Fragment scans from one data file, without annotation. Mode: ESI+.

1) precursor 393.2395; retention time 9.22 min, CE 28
- {95.0856, 39}
- {393.2360, 100}

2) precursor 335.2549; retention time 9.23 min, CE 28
- {318.1429, 5}
- {335.2547, 100}

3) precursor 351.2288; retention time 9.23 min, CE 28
- {67.0545, 35}
- {81.0701, 63}
- {95.0855, 66}
- {109.1009, 43}
- {123.1166, 32}
- {335.2938, 100}
- {351.2279, 34}

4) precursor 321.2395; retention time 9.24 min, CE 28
- {320.2578, 33}
- {321.2383, 100}

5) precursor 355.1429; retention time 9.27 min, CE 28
- {355.1424, 100}
- {355.2988, 25}

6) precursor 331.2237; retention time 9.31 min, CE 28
- {129.0180, 3}
- {331.2235, 100}

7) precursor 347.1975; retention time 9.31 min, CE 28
- {264.1023, 80}
- {347.1956, 100}

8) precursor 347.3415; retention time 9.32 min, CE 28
- {347.3411, 100}

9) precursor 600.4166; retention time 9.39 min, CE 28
- {119.0854, 45}
- {121.1011, 39}
- {145.1010, 45}
- {157.1010, 49}
- {165.0909, 49}
- {221.1528, 93}
- {237.1473, 42}
- {352.2387, 85}
- {520.3533, 100}
- {600.4152, 71}

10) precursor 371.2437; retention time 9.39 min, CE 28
- {67.0546, 64}
- {69.0701, 56}
- {71.0858, 56}
- {81.0701, 88}
- {83.0857, 56}
- {95.0856, 100}
- {109.1012, 62}
- {245.2258, 61}
- {263.2364, 83}
- {313.2718, 65}

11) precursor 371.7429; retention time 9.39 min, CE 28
- {57.0702, 45}
- {67.0545, 57}
- {69.0702, 48}
- {81.0701, 93}
- {83.0857, 49}
- {95.0856, 90}
- {109.1012, 54}
- {245.2256, 64}
- {263.2364, 100}
- {337.2732, 43}

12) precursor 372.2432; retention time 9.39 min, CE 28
- {57.0703, 72}
- {67.0545, 53}
- {69.0702, 75}
- {71.0858, 58}
- {81.0700, 94}
- {83.0856, 65}
- {95.0855, 100}
- {109.1011, 52}
- {263.2361, 70}
- {313.2729, 61}

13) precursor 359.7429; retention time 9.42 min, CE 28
- {57.0703, 100}
- {71.0858, 97}
- {81.0701, 57}
- {83.0859, 42}
- {85.1013, 68}
- {95.0855, 78}
- {109.1011, 54}
- {313.2732, 43}

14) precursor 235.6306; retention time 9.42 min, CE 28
- {57.0703, 88}
- {71.0858, 66}
- {81.0700, 47}
- {83.0859, 42}
- {85.1012, 43}
- {95.0855, 68}
- {167.9826, 51}
- {190.0005, 88}
- {190.9983, 100}
- {191.9956, 45}

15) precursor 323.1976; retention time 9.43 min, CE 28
- {323.1967, 100}

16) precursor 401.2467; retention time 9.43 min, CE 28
- {133.1010, 24}
- {401.2454, 100}

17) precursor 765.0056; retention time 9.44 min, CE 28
- {765.0073, 100}

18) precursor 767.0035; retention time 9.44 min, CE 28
- {767.0030, 100}

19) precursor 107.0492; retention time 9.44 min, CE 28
- {64.9276, 50}
- {107.0491, 100}

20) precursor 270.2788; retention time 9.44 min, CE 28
- {270.2784, 100}

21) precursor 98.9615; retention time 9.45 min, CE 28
- {57.9352, 93}
- {58.9330, 60}
- {88.0044, 100}
- {97.0095, 67}

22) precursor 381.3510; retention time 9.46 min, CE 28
- {69.0702, 15}
- {72.0811, 19}
- {81.0701, 16}
- {95.0856, 20}
- {109.1013, 14}
- {118.0860, 20}
- {147.1165, 17}
- {161.1324, 15}
- {381.3518, 100}

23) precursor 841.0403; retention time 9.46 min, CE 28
- {97.0284, 100}
- {105.0335, 76}
- {139.0387, 44}
- {841.0412, 32}

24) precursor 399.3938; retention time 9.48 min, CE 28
- {81.0701, 100}

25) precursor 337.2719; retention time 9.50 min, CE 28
- {336.1496, 12}
- {337.1521, 7}
- {337.2702, 100}

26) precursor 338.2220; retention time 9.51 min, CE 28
- {338.2219, 100}

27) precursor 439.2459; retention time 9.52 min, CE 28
- {115.9640, 100}
- {116.9618, 61}
- {133.9742, 29}
- {134.9722, 61}

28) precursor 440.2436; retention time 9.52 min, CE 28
- {115.9640, 100}
- {116.9618, 88}
- {117.9595, 34}
- {133.9744, 32}
- {134.9723, 68}
- {376.2000, 16}
- {394.2124, 18}

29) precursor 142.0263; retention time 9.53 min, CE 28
- {72.9373, 61}
- {113.9636, 100}

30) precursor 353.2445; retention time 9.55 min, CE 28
- {352.2371, 94}
- {353.2444, 100}

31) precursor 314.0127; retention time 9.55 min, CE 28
- {314.0124, 100}

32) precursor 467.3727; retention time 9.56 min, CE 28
- {81.0701, 33}
- {89.0599, 45}
- {95.0855, 31}
- {131.0853, 33}
- {133.0858, 27}
- {159.0912, 29}
- {171.1166, 100}
- {188.0703, 81}
- {205.0970, 36}
- {449.3627, 34}

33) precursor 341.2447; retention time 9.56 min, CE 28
- {341.2439, 100}

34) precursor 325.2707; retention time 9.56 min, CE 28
- {325.2704, 100}

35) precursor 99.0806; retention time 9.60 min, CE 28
- {57.0339, 82}
- {99.0806, 100}

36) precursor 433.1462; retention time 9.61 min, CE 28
- {433.1455, 100}

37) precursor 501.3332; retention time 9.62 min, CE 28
- {55.7045, 4}
- {501.3344, 100}

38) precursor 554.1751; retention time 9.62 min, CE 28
- {91.0575, 80}
- {223.0623, 70}
- {371.1003, 100}

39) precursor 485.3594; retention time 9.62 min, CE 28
- {53.9266, 2}
- {53.9296, 5}
- {54.0410, 2}
- {485.3592, 100}

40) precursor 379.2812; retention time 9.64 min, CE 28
- {378.2674, 4}
- {379.2807, 100}

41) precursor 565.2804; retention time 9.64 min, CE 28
- {62.8099, 5}
- {507.2361, 7}
- {533.2521, 5}
- {565.2797, 100}

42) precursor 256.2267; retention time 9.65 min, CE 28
- {140.0677, 100}

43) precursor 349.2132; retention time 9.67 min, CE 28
- {347.9820, 37}
- {349.2123, 100}

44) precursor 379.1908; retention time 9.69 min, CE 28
- {190.0030, 31}
- {337.1660, 36}
- {338.1642, 100}
- {339.1656, 31}

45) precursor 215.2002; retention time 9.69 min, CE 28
- {103.0754, 48}
- {215.2002, 100}

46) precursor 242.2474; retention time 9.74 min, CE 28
- {242.2472, 100}

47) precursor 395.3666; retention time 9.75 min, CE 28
- {86.0966, 34}
- {132.1017, 31}
- {395.3665, 100}

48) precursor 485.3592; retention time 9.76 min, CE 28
- {53.9296, 5}
- {485.3596, 100}

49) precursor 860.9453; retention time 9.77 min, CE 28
- {105.0334, 100}
- {176.9542, 33}
- {178.9521, 31}

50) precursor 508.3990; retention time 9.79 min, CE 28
- {339.2675, 9}
- {357.2779, 100}
- {358.2805, 21}

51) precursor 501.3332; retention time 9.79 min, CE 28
- {501.3357, 100}

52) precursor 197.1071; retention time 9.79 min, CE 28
- {197.1069, 100}

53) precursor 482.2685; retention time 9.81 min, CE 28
- {131.0853, 19}
- {171.1164, 75}
- {233.1169, 52}
- {466.2731, 100}
- {482.2669, 96}

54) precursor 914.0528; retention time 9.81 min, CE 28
- {105.0334, 100}
- {176.9541, 80}
- {178.9521, 58}
- {417.0352, 17}

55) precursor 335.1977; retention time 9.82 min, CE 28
- {189.0052, 73}
- {335.1981, 100}

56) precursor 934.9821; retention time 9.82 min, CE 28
- {105.0335, 100}
- {176.9542, 44}

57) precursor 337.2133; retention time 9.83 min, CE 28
- {337.1666, 34}
- {337.2128, 100}

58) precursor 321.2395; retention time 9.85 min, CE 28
- {95.0856, 2}
- {321.2391, 100}

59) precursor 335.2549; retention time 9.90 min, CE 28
- {335.1908, 2}
- {335.2546, 100}

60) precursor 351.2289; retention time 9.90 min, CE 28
- {351.1890, 45}
- {351.2285, 100}
- {351.3062, 53}

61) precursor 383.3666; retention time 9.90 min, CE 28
- {72.0811, 82}
- {95.0856, 27}
- {109.1012, 26}
- {118.0861, 80}
- {135.1162, 24}
- {147.1164, 28}
- {161.1324, 23}
- {383.3654, 100}

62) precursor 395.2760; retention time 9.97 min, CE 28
- {69.0702, 2}
- {95.0855, 3}
- {109.1012, 4}
- {121.1010, 3}
- {377.3193, 2}
- {395.2770, 100}

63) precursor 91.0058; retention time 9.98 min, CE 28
- {57.9351, 13}
- {75.9356, 13}
- {76.9954, 21}
- {88.0044, 100}
- {89.0015, 34}

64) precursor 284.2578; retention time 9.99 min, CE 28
- {71.0858, 25}
- {284.2581, 100}

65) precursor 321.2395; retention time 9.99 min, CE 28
- {321.2391, 100}

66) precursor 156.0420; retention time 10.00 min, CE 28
- {69.0702, 13}
- {74.0967, 14}
- {97.1014, 7}
- {115.9641, 17}
- {130.0628, 10}
- {139.1114, 8}
- {156.0419, 100}

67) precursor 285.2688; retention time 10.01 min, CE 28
- {57.0703, 74}
- {69.0702, 77}
- {71.0858, 83}
- {81.0701, 43}
- {83.0857, 58}
- {84.0890, 40}
- {95.0856, 40}
- {97.1013, 48}
- {248.2449, 100}
- {266.2555, 84}

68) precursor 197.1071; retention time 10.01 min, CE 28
- {196.1115, 2}
- {197.1068, 100}

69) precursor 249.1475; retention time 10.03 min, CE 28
- {57.0703, 78}
- {67.0546, 42}
- {71.0859, 55}
- {81.0701, 57}
- {95.0857, 70}
- {109.1011, 37}
- {167.9822, 60}
- {190.0006, 79}
- {190.9983, 100}

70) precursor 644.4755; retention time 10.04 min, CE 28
- {89.0598, 100}
- {133.0857, 71}
- {177.1119, 42}
- {644.4748, 50}

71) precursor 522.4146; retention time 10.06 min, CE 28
- {357.2779, 100}
- {358.2812, 25}

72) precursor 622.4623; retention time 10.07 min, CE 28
- {89.0598, 100}
- {133.0857, 50}
- {177.1120, 29}
- {306.7358, 25}

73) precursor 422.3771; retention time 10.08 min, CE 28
- {81.0701, 2}
- {83.0857, 1}
- {95.0855, 3}
- {107.0856, 2}
- {109.1011, 3}
- {121.1010, 2}
- {123.1166, 1}
- {135.1165, 2}
- {147.1165, 1}
- {422.3771, 100}

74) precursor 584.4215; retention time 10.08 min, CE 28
- {119.0853, 40}
- {145.1009, 47}
- {584.4205, 100}

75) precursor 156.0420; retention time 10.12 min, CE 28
- {74.0966, 12}
- {115.9640, 8}
- {130.0626, 9}
- {156.0418, 100}

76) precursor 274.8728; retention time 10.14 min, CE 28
- {122.9244, 100}
- {156.0418, 18}

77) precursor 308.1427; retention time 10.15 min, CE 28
- {308.1425, 100}

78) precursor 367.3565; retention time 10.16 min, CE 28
- {57.0703, 100}
- {69.0702, 52}
- {71.0858, 92}
- {84.0809, 56}

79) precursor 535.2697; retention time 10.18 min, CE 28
- {67.0546, 3}
- {69.0702, 3}
- {81.0701, 3}
- {83.0857, 2}
- {95.0856, 4}
- {463.2863, 4}
- {476.2566, 4}
- {507.2771, 3}
- {516.5139, 3}
- {535.2692, 100}

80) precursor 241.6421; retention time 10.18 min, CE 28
- {69.0702, 50}
- {166.9846, 100}
- {167.9823, 76}

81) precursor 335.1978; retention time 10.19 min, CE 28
- {81.0701, 30}
- {95.0856, 40}
- {335.1947, 100}

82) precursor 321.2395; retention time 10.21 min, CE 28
- {321.2391, 100}

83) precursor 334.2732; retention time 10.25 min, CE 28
- {136.1118, 12}
- {334.2731, 100}

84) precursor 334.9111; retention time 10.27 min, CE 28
- {81.0703, 47}
- {288.8788, 100}
- {319.2990, 65}

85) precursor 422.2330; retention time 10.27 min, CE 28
- {81.0701, 62}
- {95.0856, 100}
- {109.1011, 86}
- {121.1011, 74}
- {123.1167, 59}
- {135.1166, 56}
- {229.0359, 65}
- {293.1778, 100}
- {358.1904, 88}
- {376.2013, 76}

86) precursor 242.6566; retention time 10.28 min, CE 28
- {57.0703, 100}
- {71.0859, 72}
- {85.1014, 46}
- {167.9825, 84}
- {190.9984, 74}

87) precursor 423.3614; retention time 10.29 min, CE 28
- {81.0700, 38}
- {95.0856, 51}
- {109.1012, 52}
- {121.1009, 34}
- {149.1321, 38}
- {359.2092, 44}
- {360.2066, 60}
- {377.2191, 43}
- {378.2168, 60}
- {423.3651, 100}

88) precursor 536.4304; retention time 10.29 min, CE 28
- {149.1325, 8}
- {339.2665, 8}
- {357.2780, 100}
- {358.2813, 22}

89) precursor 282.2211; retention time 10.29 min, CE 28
- {282.2208, 100}

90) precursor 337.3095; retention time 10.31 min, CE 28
- {95.0856, 100}
- {109.1013, 100}

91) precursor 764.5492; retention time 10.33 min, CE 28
- {126.0217, 39}
- {171.1162, 11}
- {339.2660, 10}
- {464.2820, 100}
- {465.2842, 29}
- {466.2724, 19}

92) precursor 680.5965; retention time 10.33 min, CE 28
- {380.3301, 30}
- {381.3333, 7}
- {680.5957, 100}

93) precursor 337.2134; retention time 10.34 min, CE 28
- {81.0702, 16}
- {95.0856, 21}
- {319.3000, 18}
- {337.2130, 100}

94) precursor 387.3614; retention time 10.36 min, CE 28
- {85.0649, 65}
- {95.0856, 28}
- {387.3611, 100}

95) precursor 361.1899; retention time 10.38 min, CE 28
- {361.1894, 100}

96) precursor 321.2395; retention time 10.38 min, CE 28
- {321.2390, 100}

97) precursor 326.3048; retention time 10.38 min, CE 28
- {146.0598, 100}

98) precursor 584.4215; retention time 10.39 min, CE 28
- {109.1011, 59}
- {119.0853, 53}
- {121.1013, 37}
- {133.1008, 42}
- {145.1008, 44}
- {157.1008, 34}
- {221.1533, 38}
- {352.2387, 46}
- {504.3587, 63}
- {584.4203, 100}

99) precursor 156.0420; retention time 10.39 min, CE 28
- {74.0967, 14}
- {115.9639, 8}
- {130.0625, 9}
- {156.0419, 100}

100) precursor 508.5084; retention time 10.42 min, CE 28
- {81.0701, 6}
- {95.0855, 6}
- {508.5077, 100}

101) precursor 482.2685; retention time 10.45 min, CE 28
- {131.0853, 12}
- {171.1165, 62}
- {233.1167, 71}
- {466.2727, 66}
- {482.2671, 100}

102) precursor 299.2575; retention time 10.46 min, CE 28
- {95.0855, 100}
- {299.2570, 90}

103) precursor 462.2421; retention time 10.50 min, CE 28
- {131.0853, 23}
- {171.1165, 80}
- {172.1200, 9}
- {462.2418, 100}

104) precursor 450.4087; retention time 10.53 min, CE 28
- {50.0435, 1}
- {50.0460, 6}
- {450.4084, 100}

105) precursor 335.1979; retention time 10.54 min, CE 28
- {288.8795, 100}
- {311.8945, 44}

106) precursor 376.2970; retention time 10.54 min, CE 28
- {375.1689, 100}
- {375.2663, 12}
- {375.2875, 13}
- {376.1726, 19}
- {376.2986, 38}
- {376.3038, 8}

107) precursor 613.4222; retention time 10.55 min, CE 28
- {612.4087, 12}
- {613.4216, 100}

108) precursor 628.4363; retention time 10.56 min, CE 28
- {610.4249, 21}
- {628.4353, 100}

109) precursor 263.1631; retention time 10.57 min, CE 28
- {57.0702, 57}
- {67.0546, 40}
- {71.0859, 50}
- {81.0701, 52}
- {95.0856, 64}
- {109.1013, 40}
- {167.9824, 43}
- {190.0004, 56}
- {190.9983, 100}
- {245.2255, 43}

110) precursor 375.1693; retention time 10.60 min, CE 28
- {123.0438, 22}
- {375.1689, 100}

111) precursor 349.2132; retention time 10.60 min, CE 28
- {349.2128, 100}

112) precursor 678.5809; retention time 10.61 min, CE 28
- {75.3993, 5}
- {75.5107, 2}
- {380.3302, 34}
- {381.3337, 9}
- {678.5803, 100}

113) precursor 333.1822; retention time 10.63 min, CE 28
- {333.1753, 100}

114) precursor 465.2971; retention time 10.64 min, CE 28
- {113.0595, 84}
- {129.0543, 95}
- {465.3027, 100}

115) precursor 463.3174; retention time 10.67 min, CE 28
- {51.4804, 6}
- {463.3169, 100}

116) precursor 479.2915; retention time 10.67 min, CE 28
- {95.0856, 32}
- {479.2919, 100}

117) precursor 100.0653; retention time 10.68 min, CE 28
- {93.0574, 100}

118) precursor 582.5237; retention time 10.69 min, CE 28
- {64.7259, 5}
- {382.3456, 10}
- {582.5231, 100}
